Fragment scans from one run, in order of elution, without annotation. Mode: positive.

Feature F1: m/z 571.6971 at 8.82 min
strong (>30%): 571.696
medium (5-30%): 175.132 197.114 233.174 305.157 313.197 322.871 331.210 333.150 371.240 389.247 391.240 447.291 454.276 467.319 468.303 479.278 563.376

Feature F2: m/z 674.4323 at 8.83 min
strong (>30%): 674.431
medium (5-30%): 614.741 615.407 670.946 671.451 671.957 672.450
weak (<5%): 89.062 117.089 476.295 565.354 615.075 615.741 671.747 672.072 672.413 672.726 672.924

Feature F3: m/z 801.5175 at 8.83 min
strong (>30%): 801.518
weak (<5%): 103.037 115.075 117.088 133.082 158.121 175.132 233.173 361.176 371.238 505.321 535.302 593.355 772.508 774.049 781.497 797.499 799.489

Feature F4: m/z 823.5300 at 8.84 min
strong (>30%): 823.530
weak (<5%): 115.075 116.077 117.087 117.112 186.121 194.101 233.175 244.163 463.239 505.322 563.367 579.324 695.419 753.449 767.511 795.542 820.497

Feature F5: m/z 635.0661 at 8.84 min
strong (>30%): 635.064
medium (5-30%): 115.073 117.090 133.085 147.065 374.234 377.209 445.267 463.287 468.278 479.275 505.324 563.384 610.731 611.042 615.731 632.431 633.404

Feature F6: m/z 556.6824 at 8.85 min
strong (>30%): 556.683
medium (5-30%): 87.043 89.066 117.087 133.084 222.907 255.152 320.178 331.218 347.160 347.431 389.236 402.254 433.269 461.275 475.271 503.312 505.334

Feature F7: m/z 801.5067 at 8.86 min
strong (>30%): 801.507
weak (<5%): 103.037 117.087 175.128 177.107 205.105 233.165 419.212 419.251 477.255 505.325 651.375 741.798 752.796 772.490 773.009 773.510 798.480

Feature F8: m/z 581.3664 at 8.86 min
strong (>30%): 581.364
medium (5-30%): 117.087 175.127 233.166 389.240 447.281 579.338
weak (<5%): 131.067 319.124 319.162 331.197 349.174 373.211 403.224 461.271 505.325 557.000 579.005

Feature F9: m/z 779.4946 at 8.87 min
strong (>30%): 779.495
weak (<5%): 99.075 108.084 117.088 157.117 175.126 233.165 331.204 375.191 491.271 563.360 665.393 718.113 722.134 722.458 722.796 750.487 750.995

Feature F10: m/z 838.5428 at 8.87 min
strong (>30%): 838.544
weak (<5%): 87.041 99.076 117.088 133.081 175.130 177.110 313.196 389.234 447.280 505.324 533.333 551.327 584.385 667.408 726.448 835.009 836.000

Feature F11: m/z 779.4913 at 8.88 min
strong (>30%): 779.491
weak (<5%): 115.072 117.087 157.099 175.129 331.201 433.230 447.281 549.312 563.344 607.341 665.382 722.133 722.797 723.448 750.491 750.984 776.798

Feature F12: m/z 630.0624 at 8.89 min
strong (>30%): 630.060
medium (5-30%): 454.769 476.272 579.363 605.703 627.377 627.705 628.366
weak (<5%): 115.070 331.197 349.168 371.228 389.240 435.244 447.270 449.265 534.300 628.039

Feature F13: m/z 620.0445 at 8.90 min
strong (>30%): 620.045
medium (5-30%): 108.083 115.071 133.082 177.107 319.165 333.178 337.190 361.176 419.251 425.249 447.267 449.268 477.974 539.995 557.997 601.369 607.381

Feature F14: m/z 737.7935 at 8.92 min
strong (>30%): 737.793
medium (5-30%): 699.459 699.962 735.468 735.968
weak (<5%): 144.072 343.197 349.222 361.206 678.109 678.447 678.769 682.773 700.460 700.964 728.764 735.770 736.103

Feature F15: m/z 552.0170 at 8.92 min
strong (>30%): 552.013
medium (5-30%): 87.041 101.059 108.082 147.095 313.187 322.854 331.200 389.239 431.254 437.921 447.274 468.276 468.777 503.303 505.335 507.293 534.054

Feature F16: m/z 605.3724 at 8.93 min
strong (>30%): 605.371
medium (5-30%): 117.088 133.082 233.171 337.204 374.225 377.167 389.234 403.237 432.246 439.262 446.274 447.277 454.271 577.349 586.370 586.695 603.396

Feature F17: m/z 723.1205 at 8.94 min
strong (>30%): 721.472 723.119
medium (5-30%): 115.073 663.757 720.969
weak (<5%): 117.088 133.081 177.107 367.212 382.715 389.229 405.239 425.252 447.277 663.429 674.755 720.456 720.762

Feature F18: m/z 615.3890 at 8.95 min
strong (>30%): 615.388
medium (5-30%): 117.087 133.084 233.169 331.204 363.155 447.281 612.700 613.025 613.701
weak (<5%): 157.117 305.150 393.203 396.210 410.241 437.219 528.306 586.377

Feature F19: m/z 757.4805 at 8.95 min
strong (>30%): 757.482
weak (<5%): 115.071 117.088 389.200 389.241 447.282 505.279 563.331 651.398 697.778 698.108 702.774 728.479 728.991 729.483 737.466 738.113 755.446

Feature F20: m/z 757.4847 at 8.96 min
strong (>30%): 757.484
weak (<5%): 115.074 117.088 157.118 255.150 313.193 389.242 419.251 447.281 505.324 535.335 563.363 621.366 697.786 708.431 728.480 728.985 755.440

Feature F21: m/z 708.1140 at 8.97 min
strong (>30%): 708.110
medium (5-30%): 115.075 117.088 648.758 649.085 649.416 670.436 706.447
weak (<5%): 133.084 157.120 210.035 255.156 390.199 468.285 625.365 653.765 671.941 706.398

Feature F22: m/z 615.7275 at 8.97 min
strong (>30%): 329.236 615.725
medium (5-30%): 117.089 233.170 330.238 389.242
weak (<5%): 115.071 133.083 144.077 331.198 359.195 363.156 393.203 447.272 447.771 452.250 477.299 612.701

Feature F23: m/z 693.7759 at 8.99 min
strong (>30%): 693.773
medium (5-30%): 115.073 117.089 133.084 175.130
weak (<5%): 177.109 233.173 249.166 391.224 447.284 449.273 563.360 634.080 634.411 679.448 681.420 691.412 691.734

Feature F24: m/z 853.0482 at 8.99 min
strong (>30%): 853.048
weak (<5%): 108.084 117.088 157.119 158.121 175.132 186.125 291.215 389.245 405.217 447.289 464.245 477.298 521.288 579.337 637.392 679.434 811.484

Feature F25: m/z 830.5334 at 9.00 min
strong (>30%): 830.534
weak (<5%): 108.085 115.072 117.087 157.119 175.133 215.136 233.174 263.139 331.205 389.243 445.269 447.281 621.379 786.175 786.516 801.521 825.503

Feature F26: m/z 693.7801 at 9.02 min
strong (>30%): 693.779
medium (5-30%): 634.079 634.415
weak (<5%): 117.091 133.085 144.075 233.174 313.194 418.248 440.255 505.331 535.333 621.419 635.413 638.748 639.088 691.759 692.084

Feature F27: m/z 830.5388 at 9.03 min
strong (>30%): 830.538
weak (<5%): 99.079 117.089 186.123 233.173 389.243 390.254 447.290 505.327 506.332 535.298 563.375 679.445 770.826 786.176 786.506 786.838 801.540

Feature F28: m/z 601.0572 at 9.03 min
strong (>30%): 601.055
weak (<5%): 87.042 89.055 115.074 133.086 175.130 177.111 186.124 313.191 331.203 389.247 396.753 447.287 479.278 563.369 581.352 595.360 599.383

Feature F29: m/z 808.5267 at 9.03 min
strong (>30%): 808.524
weak (<5%): 108.083 115.072 117.090 157.121 215.145 233.174 313.192 389.246 447.284 448.299 505.332 549.307 619.394 679.460 779.528 786.165 786.834

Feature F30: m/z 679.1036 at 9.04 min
strong (>30%): 679.103
weak (<5%): 115.072 133.083 144.074 175.131 177.110 375.202 389.242 403.248 447.282 476.282 491.285 578.342 619.738 624.072 676.421 677.089 677.411

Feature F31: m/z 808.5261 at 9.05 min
strong (>30%): 808.524
weak (<5%): 99.079 103.036 108.082 115.074 117.087 175.128 233.168 313.196 331.212 389.244 447.289 448.289 491.279 505.328 723.449 773.514 780.018

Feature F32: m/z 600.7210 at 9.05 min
strong (>30%): 600.721
medium (5-30%): 313.188 389.244 447.289 454.277 570.355
weak (<5%): 87.042 117.089 233.170 363.193 395.225 407.221 424.244 446.282 505.327 549.313 598.382 599.029

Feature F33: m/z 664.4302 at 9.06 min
strong (>30%): 664.428
weak (<5%): 117.090 175.131 177.109 195.087 197.118 233.174 323.191 349.178 389.239 419.254 498.295 625.366 639.389 653.406 661.411 661.739 662.710

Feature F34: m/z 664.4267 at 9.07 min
strong (>30%): 664.427
weak (<5%): 89.057 117.089 133.085 349.183 375.225 382.220 389.243 425.253 432.267 447.286 451.204 563.369 609.406 609.734 621.404 661.402 661.738

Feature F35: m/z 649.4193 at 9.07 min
strong (>30%): 649.416
medium (5-30%): 115.074 117.088
weak (<5%): 333.180 352.198 381.232 449.270 505.327 507.315 512.333 563.367 623.385 625.053 625.385 637.402 646.726 647.066 647.743

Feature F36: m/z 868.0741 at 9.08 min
strong (>30%): 868.074
medium (5-30%): 866.548
weak (<5%): 115.073 117.092 133.085 157.119 177.109 331.211 389.246 433.250 505.326 609.375 621.426 667.415 817.059 864.559 865.218 866.127

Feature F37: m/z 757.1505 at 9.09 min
strong (>30%): 757.150
medium (5-30%): 698.114 755.452
weak (<5%): 157.116 177.108 404.232 419.263 433.257 463.284 621.404 653.408 697.462 697.778 698.463 709.454 728.470 753.480 754.789

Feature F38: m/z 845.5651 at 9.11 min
strong (>30%): 845.565
weak (<5%): 101.095 117.088 175.131 186.122 216.132 274.180 309.234 333.185 373.220 449.271 506.332 563.369 739.486 797.521 841.910 842.568 843.536

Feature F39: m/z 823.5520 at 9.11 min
strong (>30%): 823.552
weak (<5%): 99.079 133.086 175.130 233.174 313.196 405.243 419.249 463.290 563.368 579.371 637.402 753.494 820.530 820.860 821.183 821.526 821.696

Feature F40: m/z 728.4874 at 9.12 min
strong (>30%): 728.488
weak (<5%): 117.090 175.131 331.204 389.247 447.287 448.289 505.326 506.330 563.367 621.413 668.441 679.445 726.786

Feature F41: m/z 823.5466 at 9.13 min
strong (>30%): 823.548
weak (<5%): 108.084 115.072 117.089 133.085 233.171 331.207 389.245 447.286 521.324 563.365 637.401 820.182 820.523 820.854 821.194 821.516 821.848

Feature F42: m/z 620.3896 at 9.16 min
strong (>30%): 620.388
weak (<5%): 115.071 117.086 157.115 175.127 177.106 233.166 313.188 349.172 389.235 407.210 419.244 447.268 477.282 507.300 539.988 595.351 617.365

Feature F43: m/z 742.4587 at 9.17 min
strong (>30%): 742.459
medium (5-30%): 103.034 682.760 683.098 698.099 698.434 698.764
weak (<5%): 99.076 108.083 115.071 133.080 144.068 389.235 447.282 563.352 615.886 687.435 740.424

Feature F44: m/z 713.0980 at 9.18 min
strong (>30%): 713.098
weak (<5%): 89.055 115.070 117.085 331.192 347.182 363.174 389.226 437.212 445.252 447.272 505.308 563.347 621.385 651.389 653.739 664.402 711.395

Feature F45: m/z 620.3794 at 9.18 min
strong (>30%): 620.377
weak (<5%): 117.085 175.124 233.162 338.181 361.160 375.213 387.215 389.230 447.269 465.244 505.311 512.298 539.978 557.981 561.325 595.328 617.355

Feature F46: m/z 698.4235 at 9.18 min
strong (>30%): 698.423
weak (<5%): 99.076 133.081 175.124 319.153 433.245 437.208 446.265 447.251 491.284 493.275 639.056 639.393 649.730 653.380 695.405 695.734 696.722

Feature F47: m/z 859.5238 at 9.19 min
strong (>30%): 859.524
weak (<5%): 117.085 175.122 186.113 389.231 419.202 477.246 505.302 535.282 593.348 709.390 791.146 805.810 806.151 823.500 824.026 830.511 855.997

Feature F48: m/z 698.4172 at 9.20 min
strong (>30%): 698.417
weak (<5%): 99.075 115.067 117.085 133.079 177.101 375.212 391.206 403.223 433.243 449.240 453.264 461.256 469.264 639.385 695.402 695.743 696.397

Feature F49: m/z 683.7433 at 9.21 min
strong (>30%): 683.743
weak (<5%): 117.084 133.077 144.069 175.124 255.134 319.149 377.190 391.210 447.259 461.259 535.305 594.344 658.720 680.725 681.060 681.389 681.716

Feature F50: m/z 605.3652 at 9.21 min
strong (>30%): 605.364
weak (<5%): 99.074 115.069 117.085 151.077 313.178 331.189 363.174 371.219 377.190 388.212 389.224 421.226 432.242 447.263 537.290 563.340 603.363

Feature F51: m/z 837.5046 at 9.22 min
strong (>30%): 837.506
weak (<5%): 117.084 175.122 186.113 447.258 491.257 505.296 621.369 679.411 790.803 791.134 791.470 791.809 802.007 802.471 834.818 835.157 835.806

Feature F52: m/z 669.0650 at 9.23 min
strong (>30%): 669.064
weak (<5%): 115.068 117.083 133.078 316.157 347.178 361.200 377.195 389.192 405.221 421.221 446.256 563.346 653.358 666.046 666.377 666.712 667.370

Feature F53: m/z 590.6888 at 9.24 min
strong (>30%): 590.686
medium (5-30%): 588.087 588.336
weak (<5%): 117.083 175.122 319.157 361.197 377.188 389.226 435.229 447.261 449.248 468.267 493.264 505.301 587.842 588.592 588.837

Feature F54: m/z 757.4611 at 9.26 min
strong (>30%): 757.462
weak (<5%): 115.068 117.082 144.068 157.110 175.120 233.156 291.196 313.171 389.221 390.218 432.230 447.259 505.296 563.336 621.371 698.406 755.415

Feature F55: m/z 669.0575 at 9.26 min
strong (>30%): 669.056
weak (<5%): 108.077 133.077 177.097 367.197 374.198 410.225 424.235 425.228 440.235 447.256 623.351 637.360 666.036 666.076 666.368 666.709 667.359

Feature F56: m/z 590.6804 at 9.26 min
strong (>30%): 590.680
weak (<5%): 117.082 175.120 233.155 313.177 319.153 371.214 372.213 389.221 433.241 438.248 447.254 505.294 563.332 587.823 588.080 588.330 588.575

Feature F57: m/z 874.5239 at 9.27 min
strong (>30%): 874.527
weak (<5%): 103.065 115.066 133.073 157.112 175.121 206.120 313.176 333.171 389.216 391.196 447.260 505.294 565.316 677.398 681.393 739.434 870.504

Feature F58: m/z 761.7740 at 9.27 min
strong (>30%): 757.962 758.464 758.965 761.775
medium (5-30%): 757.459 759.466
weak (<5%): 759.966

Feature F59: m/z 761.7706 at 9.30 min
strong (>30%): 757.960 758.462 758.962 761.772
medium (5-30%): 757.458 759.461 759.966

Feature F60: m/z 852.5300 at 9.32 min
strong (>30%): 852.530
weak (<5%): 103.070 108.080 115.067 117.084 175.123 389.230 445.248 447.266 463.263 521.296 563.342 579.343 637.372 679.417 695.414 737.453 811.486

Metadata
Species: Mus musculus
Instrument: maXis
Study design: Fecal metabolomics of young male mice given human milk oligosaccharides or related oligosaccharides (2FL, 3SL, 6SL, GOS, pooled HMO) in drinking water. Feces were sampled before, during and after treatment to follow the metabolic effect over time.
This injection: material: feces; treatment: pHMO in drinking water; time: day after treatment: d14; treatment stage: Post-treatment; method: C18 reverse phase, positive ESI LC-MS/MS
Accession: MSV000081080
